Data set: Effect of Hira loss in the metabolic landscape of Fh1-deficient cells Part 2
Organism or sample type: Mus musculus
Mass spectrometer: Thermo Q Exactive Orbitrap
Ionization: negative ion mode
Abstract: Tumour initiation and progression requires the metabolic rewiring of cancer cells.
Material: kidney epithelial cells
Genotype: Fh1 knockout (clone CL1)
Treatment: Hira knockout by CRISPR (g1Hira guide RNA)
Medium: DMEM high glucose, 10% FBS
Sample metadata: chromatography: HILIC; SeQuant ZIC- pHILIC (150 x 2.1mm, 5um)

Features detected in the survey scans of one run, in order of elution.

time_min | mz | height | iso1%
10.79 | 406.002 | 3.2e5 | -
10.79 | 127.077 | 2.3e5 | -
10.79 | 297.047 | 1.9e5 | -
10.79 | 824.250 | 1.8e5 | -
10.79 | 217.083 | 1.7e5 | -
10.79 | 223.029 | 1.3e5 | -
10.79 | 309.040 | 1.3e5 | -
10.81 | 288.067 | 5.5e5 | -
10.81 | 321.088 | 3.9e5 | -
10.81 | 616.160 | 3.2e5 | -
10.81 | 329.062 | 1.6e5 | -
10.81 | 143.044 | 1.6e5 | -
10.81 | 73.570 | 1.6e5 | -
10.81 | 92.026 | 1.3e5 | -
10.81 | 73.569 | 1.2e5 | -
10.83 | 386.004 | 4.5e5 | -
10.83 | 197.057 | 1.6e5 | -
10.83 | 338.067 | 1.2e5 | -
10.83 | 76.772 | 1.2e5 | -
10.85 | 153.036 | 4.2e5 | -
10.85 | 343.995 | 3.7e5 | -
10.85 | 245.078 | 2.5e5 | -
10.85 | 153.533 | 2.4e5 | -
10.85 | 249.150 | 2.1e5 | -
10.85 | 135.541 | 1.9e5 | -
10.85 | 177.034 | 1.9e5 | -
10.85 | 78.959 | 1.7e5 | -
10.85 | 160.007 | 1.7e5 | -
10.85 | 199.134 | 1.4e5 | -
10.85 | 210.089 | 1.3e5 | -
10.87 | 218.067 | 1.2e6 | 9
10.87 | 306.048 | 5.6e5 | -
10.87 | 306.027 | 4.2e5 | -
10.87 | 262.087 | 2.9e5 | -
10.87 | 254.079 | 2.4e5 | -
10.87 | 260.089 | 1.8e5 | -
10.87 | 129.541 | 1.7e5 | -
10.87 | 179.046 | 1.3e5 | -
10.89 | 306.116 | 2.9e5 | -
10.89 | 228.099 | 2.7e5 | -
